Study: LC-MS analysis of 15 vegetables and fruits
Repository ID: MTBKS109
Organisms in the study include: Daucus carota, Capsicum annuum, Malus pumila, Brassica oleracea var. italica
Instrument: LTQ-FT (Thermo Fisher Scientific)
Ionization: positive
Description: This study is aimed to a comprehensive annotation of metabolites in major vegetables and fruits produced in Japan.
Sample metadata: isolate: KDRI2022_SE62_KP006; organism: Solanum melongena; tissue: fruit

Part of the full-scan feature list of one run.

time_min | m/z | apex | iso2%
9.78 | 630.444 | 6.1e4 | -
9.78 | 555.900 | 6.0e4 | -
9.78 | 311.970 | 5.9e4 | -
9.84 | 327.984 | 1.4e5 | -
9.84 | 671.961 | 1.3e5 | -
9.84 | 584.891 | 1.3e5 | -
9.84 | 582.894 | 1.1e5 | -
9.84 | 146.030 | 1.1e5 | -
9.84 | 355.979 | 7.8e4 | -
9.84 | 220.980 | 6.9e4 | -
9.84 | 194.059 | 6.9e4 | -
9.84 | 639.935 | 6.8e4 | -
9.84 | 329.982 | 6.3e4 | -
9.84 | 213.018 | 5.6e4 | -
9.91 | 378.996 | 9.8e4 | -
9.91 | 328.986 | 7.0e4 | -
9.91 | 351.000 | 6.8e4 | -
9.91 | 174.024 | 5.7e4 | -
10.33 | 775.471 | 8.6e4 | -
10.33 | 846.073 | 1.3e4 | -
10.38 | 607.397 | 1.1e5 | -
10.38 | 461.292 | 1.1e5 | -
10.38 | 675.750 | 4.8e4 | -
10.38 | 279.202 | 4.2e4 | -
10.38 | 629.366 | 4.0e4 | -
10.38 | 315.187 | 2.4e4 | -
10.38 | 361.192 | 2.1e4 | -
10.43 | 638.340 | 6.2e4 | -
10.43 | 493.243 | 3.0e4 | -
10.43 | 309.165 | 2.9e4 | -
10.43 | 391.282 | 1.2e4 | -
10.49 | 324.206 | 2.8e4 | -
10.49 | 347.138 | 1.6e4 | -
10.68 | 560.868 | 1.4e5 | -
10.76 | 476.908 | 9.2e4 | -
10.83 | 429.241 | 3.2e4 | -
10.83 | 325.177 | 2.1e4 | -
11.06 | 653.793 | 1.2e5 | -
11.06 | 442.795 | 7.4e4 | -
11.06 | 959.679 | 5.1e4 | -
11.13 | 668.671 | 1.4e5 | -
11.13 | 567.834 | 1.3e5 | -
11.13 | 483.872 | 1.1e5 | -
11.13 | 399.912 | 1.0e5 | -
11.13 | 462.766 | 9.8e4 | -
11.13 | 735.755 | 9.4e4 | -
11.13 | 526.757 | 8.2e4 | -
11.13 | 315.950 | 7.8e4 | -
11.13 | 610.718 | 7.5e4 | -
11.13 | 378.804 | 6.0e4 | -
11.13 | 274.873 | 4.8e4 | -
11.13 | 847.057 | 3.8e4 | -
11.13 | 122.924 | 2.1e4 | -
11.20 | 1052.456 | 1.4e5 | -
11.20 | 1138.409 | 1.0e5 | -
11.20 | 840.568 | 1.0e5 | -
11.20 | 672.651 | 9.8e4 | -
11.20 | 972.492 | 9.7e4 | -
11.20 | 671.656 | 9.1e4 | -
11.20 | 883.550 | 5.3e4 | -
11.26 | 231.988 | 9.0e4 | -
11.26 | 842.556 | 4.6e4 | -
11.26 | 202.030 | 4.2e4 | -
11.26 | 168.930 | 4.1e4 | -
11.32 | 194.032 | 3.8e4 | -
11.38 | 843.092 | 1.3e5 | -
11.38 | 562.073 | 6.0e4 | -
11.38 | 846.063 | 5.6e4 | -
11.38 | 749.407 | 3.6e4 | -
11.72 | 407.105 | 1.0e5 | -
11.77 | 671.962 | 1.4e5 | -
11.77 | 537.192 | 1.0e5 | -
11.77 | 615.788 | 8.2e4 | -
11.77 | 840.143 | 5.6e4 | -
11.77 | 130.049 | 4.7e4 | -
11.85 | 635.169 | 1.0e5 | -
11.89 | 331.101 | 7.7e4 | -
11.89 | 185.032 | 7.4e4 | -
11.89 | 527.055 | 7.0e4 | -
11.93 | 959.663 | 7.7e4 | -
11.93 | 448.132 | 6.8e4 | -
11.96 | 617.166 | 1.4e5 | -
12.01 | 608.240 | 9.6e4 | -
12.01 | 492.231 | 6.1e4 | -
12.10 | 462.179 | 5.7e4 | -
12.16 | 148.060 | 6.3e4 | -
12.20 | 564.212 | 1.1e5 | -
12.20 | 476.160 | 1.0e5 | -
12.24 | 520.221 | 8.1e4 | -
12.24 | 261.037 | 7.9e4 | -
12.24 | 603.153 | 6.2e4 | -
12.24 | 264.107 | 5.5e4 | -
12.28 | 885.244 | 1.3e5 | -
12.28 | 579.211 | 1.1e5 | -
12.28 | 829.280 | 1.1e5 | -
12.28 | 255.107 | 9.3e4 | -
12.32 | 475.176 | 6.8e4 | -
12.32 | 355.122 | 6.4e4 | -
12.36 | 867.234 | 1.4e5 | -
12.36 | 1029.286 | 9.1e4 | -
12.40 | 428.174 | 1.2e5 | -
12.40 | 973.316 | 8.4e4 | -
12.40 | 265.091 | 5.8e4 | -
12.45 | 674.480 | 1.3e5 | -
12.45 | 522.202 | 1.3e5 | -
12.45 | 964.825 | 1.2e5 | -
12.45 | 325.072 | 9.8e4 | -
12.45 | 684.250 | 9.5e4 | -
12.45 | 585.141 | 8.7e4 | -
12.45 | 427.145 | 7.4e4 | -
12.45 | 325.051 | 5.4e4 | -
12.45 | 886.255 | 4.6e4 | -
12.45 | 325.200 | 4.2e4 | -
12.45 | 325.210 | 3.3e4 | -
12.50 | 145.049 | 1.3e5 | -
12.50 | 748.641 | 1.1e5 | -
12.50 | 610.567 | 1.0e5 | -
12.50 | 967.415 | 9.5e4 | -
12.50 | 259.081 | 9.1e4 | -
12.50 | 959.676 | 7.9e4 | -
12.50 | 247.081 | 7.8e4 | -
12.50 | 839.165 | 6.7e4 | -
12.72 | 191.102 | 1.0e5 | -
12.77 | 777.783 | 7.0e4 | -
12.77 | 353.084 | 2.9e4 | -
12.77 | 385.095 | 2.5e4 | -
12.84 | 236.112 | 9.6e4 | -
12.88 | 635.179 | 1.2e5 | -
12.88 | 503.208 | 7.3e4 | -
12.91 | 509.207 | 1.1e5 | -
12.91 | 272.133 | 5.5e4 | -
12.91 | 300.165 | 4.7e4 | -
12.91 | 489.195 | 4.3e4 | -
12.91 | 222.097 | 3.6e4 | -
12.91 | 637.224 | 2.1e4 | -
12.95 | 1065.312 | 1.1e5 | -
12.95 | 618.234 | 1.0e5 | -
12.95 | 441.100 | 4.7e4 | -
12.95 | 703.266 | 4.6e4 | -
12.95 | 883.756 | 3.9e4 | -
12.95 | 603.153 | 3.8e4 | -
12.95 | 269.086 | 2.9e4 | -
13.00 | 867.232 | 1.2e5 | -
13.00 | 1047.299 | 1.0e5 | -
13.00 | 885.246 | 9.7e4 | -
13.00 | 684.255 | 9.1e4 | -
13.00 | 432.169 | 4.2e4 | -
13.00 | 608.241 | 2.6e4 | -
13.05 | 286.092 | 1.3e5 | -
13.05 | 342.139 | 9.1e4 | -
13.05 | 747.085 | 8.2e4 | -
13.05 | 847.295 | 6.5e4 | -
13.05 | 1027.357 | 4.7e4 | -
13.05 | 251.076 | 3.7e4 | -
13.11 | 800.303 | 6.8e4 | -
13.11 | 663.219 | 5.3e4 | -
13.11 | 205.090 | 2.1e4 | -
13.15 | 1185.394 | 1.4e5 | -
13.15 | 846.305 | 1.2e5 | -
13.15 | 501.167 | 1.0e5 | -
13.15 | 843.280 | 6.4e4 | -
13.15 | 712.198 | 5.7e4 | -
13.15 | 272.112 | 2.7e4 | -
13.20 | 475.176 | 8.8e4 | -
13.20 | 883.255 | 5.6e4 | -
13.24 | 522.148 | 1.3e5 | -
13.24 | 725.196 | 9.1e4 | -
13.24 | 606.185 | 8.1e4 | -
13.29 | 302.026 | 9.4e4 | -
13.29 | 895.334 | 6.0e4 | -
13.29 | 228.049 | 5.6e4 | -
13.34 | 275.102 | 1.3e5 | -
13.34 | 541.144 | 2.9e4 | -
13.39 | 222.097 | 1.3e5 | -
13.39 | 351.113 | 9.6e4 | -
13.39 | 274.102 | 4.5e4 | -
13.50 | 291.047 | 1.0e5 | -
13.50 | 393.078 | 5.5e4 | -
13.50 | 355.122 | 4.1e4 | -
13.56 | 231.026 | 8.6e4 | -
13.56 | 384.149 | 8.3e4 | -
13.62 | 1027.379 | 1.2e5 | -
13.62 | 624.195 | 1.1e5 | -
13.62 | 277.102 | 6.2e4 | -
13.62 | 606.085 | 2.8e4 | -
13.69 | 263.016 | 1.2e5 | -
13.92 | 843.091 | 1.4e5 | -
13.92 | 747.088 | 1.3e5 | -
13.92 | 263.087 | 1.2e5 | -
13.92 | 964.822 | 1.1e5 | -
13.92 | 744.080 | 9.6e4 | -
13.92 | 959.673 | 7.6e4 | -
13.92 | 846.062 | 5.4e4 | -
13.92 | 670.706 | 5.3e4 | -
13.98 | 750.203 | 1.4e5 | -
13.98 | 460.202 | 1.1e5 | -
13.98 | 638.211 | 1.0e5 | -
13.98 | 610.567 | 9.9e4 | -
13.98 | 615.788 | 8.3e4 | -
13.98 | 847.054 | 6.0e4 | -
